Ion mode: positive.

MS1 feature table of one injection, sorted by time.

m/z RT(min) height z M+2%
438.258 2.41 3.3e3 - -
258.133 2.41 3.2e3 - -
590.302 2.41 7.3e3 2 -
279.092 2.41 6.7e3 - -
561.286 2.41 6.4e3 2 -
590.050 2.41 5.4e3 2 -
276.181 2.41 5.1e3 - -
522.779 2.41 4.0e3 2 -
507.765 2.41 2.8e3 2 -
261.143 2.42 1.1e4 - -
561.281 2.42 6.7e3 2 -
412.560 2.42 3.2e3 - -
442.564 2.42 2.7e3 - -
572.279 2.42 3.7e3 2 -
390.187 2.42 3.4e3 - -
718.307 2.43 8.5e3 1 -
820.920 2.43 6.6e3 2 -
378.631 2.43 6.1e3 2 -
560.270 2.43 5.8e3 3 -
420.455 2.43 5.4e3 - -
339.163 2.43 4.7e3 - -
326.171 2.43 3.1e3 2 -
129.980 2.43 3.1e3 - -
283.175 2.43 1.3e4 - -
288.169 2.43 3.8e3 - -
431.202 2.43 3.1e3 - -
533.865 2.44 1.0e4 - -
667.080 2.44 9.1e3 - -
534.065 2.44 7.8e3 - -
666.827 2.44 7.1e3 2 -
236.070 2.44 3.7e3 - -
667.580 2.44 3.5e3 - -
145.001 2.44 3.1e3 - -
462.234 2.44 3.0e3 - -
475.915 2.44 3.0e3 3 -
686.316 2.44 1.2e4 1 -
533.664 2.44 6.9e3 - -
362.637 2.44 6.0e3 2 -
231.907 2.44 4.7e3 - -
344.874 2.44 3.0e3 - -
572.291 2.44 2.8e3 - -
504.933 2.45 8.2e3 1 -
529.788 2.45 7.4e3 2 -
155.155 2.45 6.0e3 - -
316.211 2.45 5.9e3 - -
571.304 2.45 4.3e3 3 -
361.674 2.45 4.2e3 - -
429.236 2.45 3.1e3 - -
505.604 2.45 3.0e3 3 -
552.636 2.46 2.8e3 3 -
449.260 2.46 5.2e3 2 -
622.312 2.46 3.3e3 2 -
821.415 2.47 7.7e3 2 -
118.123 2.47 5.8e3 - -
420.701 2.47 4.7e3 2 -
434.874 2.47 3.1e3 3 -
257.979 2.48 9.4e3 - -
560.599 2.48 7.4e3 3 -
231.907 2.48 4.8e3 - -
420.953 2.48 3.7e3 - -
258.130 2.48 3.1e3 - -
169.046 2.48 6.5e3 - -
458.555 2.48 3.3e3 - -
491.755 2.48 3.1e3 2 -
470.721 2.48 2.9e3 - -
272.933 2.49 7.6e3 - -
506.571 2.49 3.8e3 - -
494.961 2.49 2.7e3 - -
384.772 2.49 1.2e4 2 -
239.966 2.49 8.3e3 - -
768.532 2.49 4.0e3 1 -
424.897 2.49 4.0e3 - -
780.354 2.49 2.9e3 2 -
505.265 2.50 1.0e4 3 -
174.021 2.50 7.3e3 - -
760.878 2.50 7.0e3 2 -
520.242 2.50 7.0e3 3 -
177.139 2.50 3.3e3 - -
757.390 2.50 3.1e3 2 -
130.017 2.50 2.7e3 - -
268.656 2.50 1.3e4 - -
286.175 2.50 2.7e3 - -
438.914 2.51 7.6e3 3 -
269.126 2.51 1.3e4 - -
188.069 2.51 4.9e3 - -
218.977 2.51 2.6e3 - -
88.022 2.52 8.2e3 - -
120.081 2.52 7.7e3 - -
280.099 2.52 7.6e3 - -
558.288 2.52 5.2e3 - -
216.950 2.52 4.4e3 - -
585.373 2.52 1.0e4 1 -
305.699 2.52 4.8e3 2 -
126.989 2.52 3.9e3 - -
176.554 2.52 3.3e3 - -
293.192 2.52 2.8e3 - -
530.597 2.52 2.8e3 3 -
282.907 2.53 3.5e3 - -
765.366 2.53 5.4e3 2 -
534.255 2.53 4.1e3 2 -
